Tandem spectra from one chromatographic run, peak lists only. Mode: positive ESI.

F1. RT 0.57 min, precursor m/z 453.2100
• 453.210 100
• 451.212 14
• 393.207 2
• 394.208 1
• 203.005 1
• 255.021 1
• 446.081 1
• 149.059 1
• 432.148 1
• 448.912 1
• 146.973 1
• 377.102 1
• 392.022 1
• 113.071 1

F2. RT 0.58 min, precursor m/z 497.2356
• 497.235 100
• 495.241 11
• 437.233 1
• 495.165 1
• 453.198 1
• 438.238 1

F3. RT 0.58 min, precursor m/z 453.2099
• 453.208 100
• 451.213 21
• 393.215 2
• 296.974 1
• 162.830 1
• 393.056 1
• 197.134 1
• 251.087 1
• 451.380 1
• 330.006 1
• 393.020 1
• 409.053 1
• 153.055 1
• 450.725 1
• 440.826 1
• 99.045 1
• 166.120 1
• 380.328 1
• 439.175 1
• 102.067 1
• 159.142 1
• 295.076 1

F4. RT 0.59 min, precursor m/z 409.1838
• 409.183 100
• 407.187 22
• 363.140 2
• 166.984 2
• 229.049 2
• 118.970 1
• 349.171 1
• 245.074 1
• 407.047 1
• 327.139 1
• 349.219 1
• 357.227 1
• 389.172 1
• 173.082 1
• 195.113 1
• 132.104 1
• 224.077 1
• 242.900 1
• 367.033 1
• 116.066 1
• 130.933 1
• 177.110 1

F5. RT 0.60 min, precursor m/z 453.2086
• 453.208 100
• 451.214 12
• 393.209 1
• 451.151 1
• 120.082 1
• 185.143 1

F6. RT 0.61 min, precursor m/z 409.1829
• 409.182 100
• 407.190 24
• 349.186 5
• 149.063 2
• 104.042 2
• 339.221 2
• 253.100 1
• 365.167 1
• 228.141 1
• 258.142 1
• 266.074 1
• 185.077 1
• 107.088 1
• 289.214 1
• 314.004 1
• 271.024 1
• 126.044 1
• 120.078 1
• 301.025 1
• 379.965 1
• 137.077 1
• 141.064 1

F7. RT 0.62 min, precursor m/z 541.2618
• 541.261 100
• 539.264 12
• 166.084 2
• 482.260 1
• 133.083 1
• 539.205 1
• 244.051 1
• 409.171 1
• 481.256 1
• 225.967 1
• 482.293 1
• 121.084 1
• 299.068 1
• 202.085 1
• 487.113 1
• 497.370 1
• 362.141 1
• 353.043 1
• 360.164 1
• 231.081 1
• 511.317 1
• 178.999 1

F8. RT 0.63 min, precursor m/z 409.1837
• 409.184 100
• 407.188 28
• 349.179 3
• 89.060 2
• 339.215 2
• 140.068 1
• 311.214 1
• 163.053 1
• 292.161 1
• 118.087 1
• 136.080 1
• 370.668 1
• 87.046 1
• 227.197 1
• 319.189 1
• 331.122 1
• 350.191 1
• 189.993 1
• 338.192 1
• 81.069 1
• 120.077 1
• 131.084 1

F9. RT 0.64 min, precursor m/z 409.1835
• 409.183 100
• 407.188 34
• 120.082 3
• 349.178 3
• 178.117 2
• 357.229 2
• 363.163 2
• 294.087 2
• 217.011 2
• 331.069 2
• 407.047 2
• 133.976 2
• 288.156 2
• 274.130 2
• 219.064 1
• 265.179 1
• 254.092 1
• 362.933 1
• 406.722 1
• 162.004 1
• 232.106 1
• 365.952 1

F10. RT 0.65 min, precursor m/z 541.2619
• 541.261 100
• 539.262 16
• 481.257 2
• 539.178 2
• 107.045 1
• 539.106 1
• 152.048 1
• 460.680 1
• 122.095 1
• 271.262 1
• 138.051 1
• 277.103 1
• 513.945 1
• 159.144 1
• 254.084 1
• 401.986 1
• 240.943 1
• 336.074 1
• 131.954 1
• 181.994 1
• 202.991 1
• 360.995 1

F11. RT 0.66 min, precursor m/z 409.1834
• 409.184 100
• 407.187 39
• 349.181 3
• 357.239 3
• 339.220 2
• 318.173 2
• 368.004 2
• 364.185 2
• 399.205 2
• 364.933 2
• 109.029 2
• 348.778 2
• 177.114 2
• 325.029 2
• 394.290 2
• 299.193 2
• 233.095 1
• 324.160 1
• 222.136 1
• 252.084 1
• 97.060 1
• 240.118 1

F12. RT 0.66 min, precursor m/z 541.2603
• 541.261 100
• 539.267 15
• 539.175 2
• 173.167 1
• 87.046 1
• 167.099 1
• 216.048 1
• 536.273 1
• 150.101 1
• 182.079 1
• 175.133 1
• 287.102 1
• 330.067 1
• 481.223 1
• 328.910 1
• 359.120 1
• 148.987 1
• 335.156 1
• 133.083 1
• 97.991 1
• 103.124 1
• 241.085 1

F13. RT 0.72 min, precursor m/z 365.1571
• 365.156 100
• 363.162 58
• 305.156 11
• 337.209 6
• 357.234 5
• 333.120 4
• 151.041 4
• 333.157 4
• 138.089 4
• 166.110 4
• 319.170 3
• 277.197 3
• 192.100 3
• 214.097 3
• 286.065 3
• 89.062 3
• 207.056 3
• 214.995 3
• 226.967 3
• 277.020 3
• 318.929 3
• 221.965 2

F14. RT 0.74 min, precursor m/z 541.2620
• 541.263 100
• 539.264 13
• 497.227 2
• 136.053 1
• 539.187 1
• 304.029 1
• 481.253 1
• 374.017 1
• 131.117 1
• 141.064 1
• 341.983 1
• 463.250 1
• 384.944 1
• 207.067 1
• 173.085 1
• 313.066 1
• 89.057 1
• 142.015 1
• 400.967 1
• 483.287 1
• 408.158 1
• 437.239 1

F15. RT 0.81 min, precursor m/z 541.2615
• 541.263 100
• 539.270 42
• 539.180 4
• 481.270 3
• 272.038 3
• 355.188 3
• 185.131 3
• 231.015 3
• 278.871 3
• 167.984 2
• 156.103 2
• 322.013 2
• 526.875 2
• 333.063 2
• 181.103 2
• 485.019 2
• 298.095 2
• 237.157 2
• 316.995 2
• 329.126 2
• 217.953 2
• 220.116 2

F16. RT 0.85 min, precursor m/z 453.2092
• 453.211 100
• 451.213 38
• 451.119 5
• 394.217 3
• 233.088 2
• 332.974 2
• 262.031 2
• 341.233 2
• 392.063 2
• 407.759 2
• 89.059 1
• 116.070 1
• 209.958 1
• 214.143 1
• 411.096 1
• 168.066 1
• 393.208 1
• 90.110 1
• 339.210 1
• 436.148 1
• 362.189 1
• 435.105 1

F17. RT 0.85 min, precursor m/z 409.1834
• 409.183 100
• 407.189 70
• 339.224 14
• 163.026 6
• 244.787 5
• 157.998 5
• 279.014 5
• 187.042 4
• 282.118 4
• 239.001 4
• 291.170 4
• 192.060 4
• 229.122 4
• 269.096 4
• 271.867 4
• 133.102 4
• 321.215 4
• 242.159 4
• 257.912 4
• 355.173 4
• 107.044 3
• 223.902 3

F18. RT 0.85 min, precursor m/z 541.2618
• 541.264 100
• 539.264 26
• 481.264 4
• 482.258 2
• 497.226 2
• 173.075 2
• 493.007 2
• 363.167 2
• 229.103 2
• 260.144 2
• 331.067 2
• 264.970 2
• 392.678 2
• 234.029 2
• 344.124 2
• 210.993 2
• 299.909 2
• 271.040 2
• 422.073 2
• 505.296 2
• 508.000 2
• 212.211 2

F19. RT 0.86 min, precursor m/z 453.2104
• 453.208 100
• 451.216 55
• 393.214 4
• 409.175 4
• 111.041 4
• 421.504 3
• 127.038 3
• 364.162 2
• 234.878 2
• 262.081 2
• 141.091 2
• 177.960 2
• 432.500 2
• 260.897 2
• 305.191 2
• 339.707 2
• 150.053 2
• 394.200 2
• 409.341 2
• 210.115 2
• 319.087 2
• 338.186 2

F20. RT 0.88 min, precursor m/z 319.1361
• 319.135 100
• 317.208 11
• 289.104 11
• 224.891 8
• 244.973 8
• 256.912 8
• 144.096 7
• 215.138 7
• 169.065 7
• 269.218 7
• 149.096 7
• 261.129 7
• 241.985 6
• 259.208 6
• 174.070 6
• 191.991 6
• 216.148 6
• 240.027 6
• 255.238 5
• 239.170 5
• 293.994 5
• 131.068 5

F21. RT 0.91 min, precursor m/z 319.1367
• 319.135 100
• 89.060 18
• 261.129 17
• 86.095 14
• 121.008 14
• 229.127 13
• 199.145 11
• 271.055 11
• 257.017 10
• 301.138 10
• 147.000 9
• 220.917 9
• 173.013 9
• 157.179 9
• 191.179 8
• 261.097 8
• 186.013 8
• 85.029 8
• 230.118 8
• 116.001 7
• 130.965 7
• 251.010 7

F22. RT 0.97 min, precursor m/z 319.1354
• 319.134 100
• 189.134 16
• 283.084 15
• 203.055 14
• 300.267 14
• 288.303 14
• 97.055 13
• 171.080 13
• 301.121 12
• 317.162 11
• 221.037 10
• 261.042 10
• 86.096 10
• 317.105 10
• 231.088 9
• 238.116 8
• 96.081 8
• 181.006 8
• 254.840 8
• 301.180 8
• 159.029 7
• 296.911 7

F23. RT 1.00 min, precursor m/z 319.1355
• 319.139 100
• 261.131 22
• 146.058 14
• 117.997 13
• 209.158 13
• 279.133 12
• 135.023 12
• 262.943 12
• 214.057 11
• 224.927 11
• 265.246 11
• 159.075 11
• 173.126 11
• 220.025 11
• 301.130 11
• 317.219 11
• 114.084 10
• 272.156 10
• 198.814 10
• 226.018 10
• 259.112 10
• 273.988 10

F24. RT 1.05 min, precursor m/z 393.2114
• 393.210 100
• 365.199 9
• 149.022 7
• 347.193 6
• 371.199 5
• 329.171 5
• 214.108 4
• 391.172 4
• 167.034 3
• 281.173 3
• 241.082 3
• 391.227 3
• 293.150 3
• 103.053 3
• 232.117 3
• 334.006 3
• 356.181 3
• 250.854 3
• 339.986 3
• 186.080 2
• 365.281 2
• 226.262 2

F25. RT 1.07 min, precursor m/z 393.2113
• 393.207 100
• 149.023 15
• 347.178 6
• 355.184 5
• 198.961 4
• 391.189 4
• 348.198 4
• 329.179 4
• 164.107 3
• 347.216 3
• 383.979 3
• 97.027 3
• 281.182 3
• 183.008 3
• 231.134 3
• 312.042 3
• 95.976 3
• 299.079 2
• 346.085 2
• 349.177 2
• 370.404 2
• 162.188 2

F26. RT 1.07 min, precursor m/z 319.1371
• 319.142 100
• 146.058 22
• 139.152 20
• 261.133 19
• 263.003 19
• 196.133 16
• 259.998 16
• 199.184 15
• 235.068 15
• 272.023 14
• 170.081 14
• 231.927 14
• 293.106 14
• 317.137 14
• 106.931 14
• 140.075 14
• 81.068 13
• 175.087 12
• 255.169 12
• 266.254 12
• 211.207 11
• 110.072 11

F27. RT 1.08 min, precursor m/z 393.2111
• 393.211 100
• 149.022 14
• 347.190 7
• 365.204 7
• 391.204 6
• 179.007 5
• 329.177 5
• 391.184 4
• 153.015 4
• 373.201 4
• 355.199 4
• 237.957 4
• 330.149 4
• 356.186 4
• 375.138 4
• 96.080 3
• 135.933 3
• 172.067 3
• 333.139 3
• 335.193 3
• 391.145 3
• 299.144 3

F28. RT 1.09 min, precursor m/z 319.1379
• 319.134 100
• 188.072 18
• 291.946 13
• 228.204 12
• 173.988 12
• 182.100 11
• 254.939 11
• 317.100 11
• 185.132 10
• 161.092 10
• 146.060 10
• 233.148 9
• 201.059 9
• 81.069 9
• 270.850 8
• 276.038 8
• 273.980 7
• 284.061 7
• 296.915 7
• 170.019 7
• 285.886 7
• 317.188 6

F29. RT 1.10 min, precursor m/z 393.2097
• 393.210 100
• 347.191 16
• 149.022 8
• 327.158 7
• 365.199 6
• 391.214 5
• 227.200 5
• 329.178 4
• 164.016 4
• 391.174 3
• 323.991 3
• 203.959 3
• 247.153 3
• 299.104 3
• 281.234 3
• 250.966 2
• 238.072 2
• 295.886 2
• 330.952 2
• 347.428 2
• 374.202 2
• 84.041 2

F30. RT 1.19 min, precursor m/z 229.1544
• 229.152 100
• 116.072 69
• 86.094 29
• 181.952 22
• 132.088 17
• 186.958 15
• 151.076 14
• 219.100 14
• 97.989 12
• 223.993 12
• 131.977 12
• 141.956 11
• 159.965 11
• 117.068 11
• 204.964 10
• 99.078 10
• 114.969 10
• 196.920 10
• 146.957 9
• 135.944 9
• 163.939 9
• 173.914 8

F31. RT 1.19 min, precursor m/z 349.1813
• 349.183 100
• 307.097 7
• 347.133 6
• 190.072 5
• 233.117 5
• 263.235 5
• 214.086 5
• 255.065 5
• 298.918 5
• 203.134 5
• 267.138 5
• 293.063 5
• 258.996 5
• 326.040 5
• 166.005 5
• 236.135 5
• 146.056 5
• 153.073 5
• 194.027 5
• 227.197 4
• 329.137 4
• 204.118 4

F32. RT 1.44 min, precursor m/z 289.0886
• 287.151 100
• 153.058 69
• 242.058 61
• 212.980 55
• 285.111 55
• 139.003 54
• 162.973 54
• 227.194 54
• 86.092 51
• 235.994 51
• 197.055 48
• 209.951 48
• 245.987 45
• 237.041 39
• 130.083 36
• 237.158 33
• 92.054 27
• 239.930 27
• 287.108 21

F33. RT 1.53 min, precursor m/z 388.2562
• 371.225 100
• 89.057 71
• 348.191 58
• 178.118 36
• 177.113 30
• 133.085 28
• 227.986 25
• 369.356 23
• 107.091 23
• 148.119 22
• 137.133 20
• 228.165 20
• 295.003 19
• 339.086 19
• 174.060 17
• 99.079 16
• 142.049 16
• 213.944 16
• 299.146 16
• 316.991 16
• 345.197 16
• 369.185 15

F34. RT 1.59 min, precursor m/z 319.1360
• 319.135 100
• 301.114 6
• 317.146 4
• 138.057 4
• 84.078 4
• 225.063 4
• 252.981 4
• 255.129 3
• 285.154 3
• 301.089 3
• 204.106 3
• 301.057 3
• 84.042 3
• 204.087 3
• 272.159 3
• 290.073 3
• 261.132 3
• 300.365 3
• 160.116 3
• 317.119 3
• 294.923 3
• 211.008 3

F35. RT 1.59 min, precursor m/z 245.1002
• 245.098 100
• 242.979 15
• 221.034 13
• 127.075 12
• 195.972 12
• 151.004 11
• 89.104 11
• 187.993 11
• 120.980 10
• 203.004 9
• 226.180 9
• 228.958 9
• 181.060 9
• 191.022 9
• 198.114 8
• 227.118 8
• 243.166 8
• 83.081 8
• 146.059 7
• 188.064 6

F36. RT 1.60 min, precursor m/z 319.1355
• 319.134 100
• 261.131 30
• 285.959 15
• 201.137 15
• 228.119 14
• 211.048 13
• 256.263 13
• 255.227 12
• 262.851 12
• 317.209 12
• 179.145 12
• 317.100 12
• 213.023 11
• 301.112 11
• 257.032 11
• 265.099 10
• 234.962 10
• 211.208 9
• 221.032 9
• 256.236 9
• 266.937 9
• 116.068 9

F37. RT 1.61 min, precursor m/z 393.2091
• 393.209 100
• 347.190 4
• 329.179 2
• 355.179 2
• 132.107 2
• 121.029 2
• 168.038 1
• 287.036 1
• 297.079 1
• 166.084 1
• 327.165 1
• 331.218 1
• 365.182 1
• 175.026 1
• 219.027 1
• 265.256 1
• 86.097 1
• 309.143 1
• 191.057 1
• 371.368 1
• 165.009 1
• 315.091 1

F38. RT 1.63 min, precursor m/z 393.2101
• 393.208 100
• 356.186 2
• 365.189 2
• 337.196 2
• 391.162 2
• 342.001 2
• 86.037 2
• 255.236 2
• 298.064 2
• 371.186 2
• 302.907 2
• 344.035 2
• 181.021 1
• 350.330 1
• 138.982 1
• 236.125 1
• 329.193 1
• 234.055 1
• 136.073 1
• 204.093 1
• 212.954 1
• 118.088 1

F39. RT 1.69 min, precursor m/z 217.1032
• 217.103 100
• 115.037 13
• 118.979 12
• 155.069 11
• 138.990 9
• 139.998 8
• 144.100 8
• 174.089 7
• 182.121 7
• 199.053 7
• 98.094 4

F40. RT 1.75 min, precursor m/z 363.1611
• 363.163 100
• 207.053 19
• 273.127 14
• 359.245 13
• 270.064 12
• 151.019 11
• 170.082 11
• 301.085 11
• 339.214 11
• 130.063 10
• 216.131 10
• 171.033 10
• 267.081 10
• 347.171 10
• 85.063 9
• 245.087 9
• 325.201 9
• 337.214 9
• 206.010 9
• 257.042 9
• 317.157 9
• 113.944 9

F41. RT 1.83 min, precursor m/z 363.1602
• 363.162 100
• 339.216 35
• 361.199 17
• 293.964 14
• 337.203 14
• 339.154 14
• 243.128 14
• 336.862 11
• 213.085 10
• 275.059 10
• 148.990 9
• 179.093 9
• 190.965 9
• 225.110 8
• 131.973 8
• 282.152 8
• 341.222 8
• 192.919 7
• 248.097 7
• 304.817 7
• 361.104 7
• 295.021 6

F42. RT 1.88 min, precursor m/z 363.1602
• 363.163 100
• 357.229 22
• 319.197 21
• 129.051 16
• 152.109 16
• 275.981 14
• 226.109 14
• 361.213 14
• 153.067 13
• 222.086 13
• 295.207 13
• 292.979 12
• 303.076 12
• 177.013 12
• 219.064 12
• 277.087 12
• 113.107 11
• 95.050 11
• 127.976 11
• 207.053 11
• 306.161 11
• 319.004 11

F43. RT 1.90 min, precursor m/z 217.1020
• 217.104 100
• 144.079 62
• 194.924 12
• 207.050 11
• 154.990 7
• 84.078 7
• 190.086 7
• 129.100 7
• 193.128 7
• 81.072 7
• 171.093 7
• 214.127 7
• 149.012 6
• 136.955 6
• 145.083 6
• 161.061 6
• 155.119 6
• 115.053 6
• 180.987 5
• 126.130 5
• 192.997 4
• 154.968 4

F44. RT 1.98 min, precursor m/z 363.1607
• 363.163 100
• 339.227 20
• 357.232 15
• 139.108 9
• 272.116 7
• 357.195 7
• 272.065 7
• 326.939 7
• 127.060 7
• 139.021 7
• 219.059 7
• 275.007 7
• 276.825 7
• 247.241 6
• 275.970 6
• 297.039 6
• 359.340 6
• 151.049 6
• 168.099 6
• 209.091 6
• 331.268 6
• 277.053 6

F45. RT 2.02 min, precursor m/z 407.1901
• 407.188 100
• 339.228 18
• 341.224 15
• 155.013 14
• 215.022 13
• 239.036 13
• 405.045 13
• 397.046 12
• 285.147 12
• 386.247 11
• 313.094 9
• 162.938 9
• 380.842 8
• 389.135 8
• 305.153 5
• 337.200 5

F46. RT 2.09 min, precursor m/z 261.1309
• 261.132 100
• 178.002 12
• 102.059 11
• 239.050 9
• 118.939 8
• 81.066 8
• 215.039 8
• 104.014 7
• 127.076 7
• 144.080 7
• 245.105 7
• 229.154 7
• 234.955 6
• 176.942 6
• 259.112 5
• 125.069 4
• 207.132 3

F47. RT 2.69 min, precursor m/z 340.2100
• 89.059 100
• 133.085 74
• 80.054 27
• 102.067 23
• 177.112 22
• 124.081 21
• 87.043 14
• 155.099 10
• 146.093 9
• 90.062 7
• 111.074 5
• 134.089 5
• 131.070 5
• 221.138 4
• 168.105 4
• 107.070 3
• 164.105 3
• 178.112 3
• 283.176 2
• 151.096 2
• 142.091 2
• 159.103 1

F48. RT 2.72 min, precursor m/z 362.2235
• 89.059 100
• 133.085 69
• 177.111 21
• 102.066 20
• 80.054 19
• 124.081 17
• 87.043 13
• 146.094 8
• 155.099 8
• 90.064 5
• 164.106 5
• 199.125 4
• 134.089 4
• 107.069 3
• 111.072 3
• 120.080 3
• 283.172 3
• 142.093 3
• 178.115 3
• 239.150 3
• 221.144 2
• 161.095 2

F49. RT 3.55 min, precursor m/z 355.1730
• 355.172 100
• 117.070 18
• 353.241 16
• 157.102 13
• 179.065 13
• 182.053 12
• 249.054 11
• 237.149 11
• 295.154 10
• 291.240 10
• 305.701 9
• 337.184 9
• 208.181 9
• 96.083 8
• 209.036 8
• 245.071 8
• 339.237 8
• 128.066 7
• 97.103 7
• 293.086 7
• 353.157 7
• 107.082 7

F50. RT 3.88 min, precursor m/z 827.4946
• 827.497 100
• 171.137 12
• 172.142 5
• 323.260 3
• 823.518 3
• 824.519 3
• 89.058 3
• 215.130 3
• 683.398 3
• 333.253 2
• 525.285 2
• 683.347 2
• 177.109 2
• 411.194 2
• 465.269 2
• 592.244 2
• 277.095 2
• 291.195 2
• 309.259 2
• 161.099 2
• 237.131 2
• 323.194 2

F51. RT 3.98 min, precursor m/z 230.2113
• 230.212 100
• 202.217 49
• 212.202 12
• 212.236 3
• 185.210 3
• 176.149 3
• 83.082 2
• 90.887 2
• 95.084 2
• 184.203 2
• 86.061 2
• 131.083 1
• 201.905 1
• 203.218 1
• 213.200 1
• 101.060 1
• 182.952 1

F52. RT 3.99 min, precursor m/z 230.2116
• 230.213 100
• 202.217 62
• 212.201 33
• 184.204 12
• 85.100 3
• 129.069 3
• 203.220 3
• 212.235 3
• 161.097 3
• 181.953 1

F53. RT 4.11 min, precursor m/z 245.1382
• 202.215 100
• 107.084 22
• 125.099 19
• 226.217 17
• 81.069 14
• 184.202 13
• 98.108 10
• 124.116 10
• 227.180 8
• 90.052 8
• 183.184 7
• 216.230 7
• 83.048 6
• 185.103 6
• 79.055 6
• 203.136 6
• 203.222 6
• 167.160 3
• 226.254 3
• 203.951 2

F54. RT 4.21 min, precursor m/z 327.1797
• 327.180 100
• 149.130 9
• 171.010 8
• 109.100 7
• 137.097 7
• 105.071 6
• 167.146 6
• 91.054 6
• 285.282 6
• 81.070 5
• 107.083 5
• 208.184 5
• 83.088 5
• 150.137 5
• 207.171 5
• 205.161 5
• 121.101 4
• 185.028 4
• 199.046 4
• 269.112 4
• 97.100 4
• 217.096 4

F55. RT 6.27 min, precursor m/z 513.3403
• 513.340 100
• 438.284 2
• 510.392 2
• 511.388 1
• 133.088 1
• 333.280 1
• 255.233 1
• 382.219 1
• 104.106 1
• 369.227 1
• 95.084 1
• 109.099 1
• 238.141 1
• 89.060 1

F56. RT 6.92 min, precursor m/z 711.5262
• 297.279 100
• 298.283 18
• 283.264 16
• 133.085 12
• 89.059 8
• 177.113 5
• 311.293 4
• 694.580 2
• 221.139 2
• 341.307 2
• 227.199 2
• 299.284 2
• 711.520 2
• 429.363 1
• 413.348 1
• 385.328 1
• 284.269 1
• 709.450 1
• 708.445 1
• 135.118 1
• 695.587 1
• 175.098 1

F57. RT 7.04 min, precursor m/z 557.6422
• 557.642 100
• 89.097 7
• 133.141 3
• 95.124 3
• 287.265 2
• 109.145 2
• 91.092 2
• 80.090 2
• 147.179 1
• 545.101 1
• 555.551 1
• 121.152 1
• 105.089 1
• 79.086 1
• 166.148 1
• 555.696 1
• 122.161 1
• 217.195 1
• 499.587 1
• 87.078 1
• 554.606 1

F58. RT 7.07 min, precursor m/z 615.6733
• 615.673 100
• 613.691 14
• 95.128 3
• 359.318 2
• 135.174 2
• 613.597 2
• 133.156 2
• 493.603 1
• 81.104 1
• 495.589 1
• 121.152 1
• 89.097 1
• 163.215 1
• 83.119 1
• 147.182 1
• 79.087 1
• 125.149 1
• 109.148 1
• 161.203 1
• 427.418 1
• 149.195 1
• 276.279 1

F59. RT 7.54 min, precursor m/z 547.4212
• 227.201 100
• 171.138 77
• 311.296 15
• 228.204 14
• 172.142 6
• 199.170 3
• 95.086 3
• 312.302 2
• 229.204 2
• 81.068 1
• 85.101 1

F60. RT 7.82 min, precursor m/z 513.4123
• 513.412 100
• 511.359 15
• 510.350 1
• 511.254 1
• 215.152 1
• 97.062 1
• 213.221 1
• 111.117 1
• 390.361 1
• 494.434 1
• 246.252 1

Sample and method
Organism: Homo sapiens
Instrument: maXis
Preparation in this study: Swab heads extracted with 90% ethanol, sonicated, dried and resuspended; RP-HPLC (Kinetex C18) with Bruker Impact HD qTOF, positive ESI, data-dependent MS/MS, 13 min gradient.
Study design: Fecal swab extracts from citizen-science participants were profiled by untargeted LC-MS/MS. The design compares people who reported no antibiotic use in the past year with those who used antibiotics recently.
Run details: material: feces (swab extract); extract: 90% ethanol; method: RP C18 LC-MS/MS positive, maXis qTOF
Project: AMG 500 antibiotics 09222016
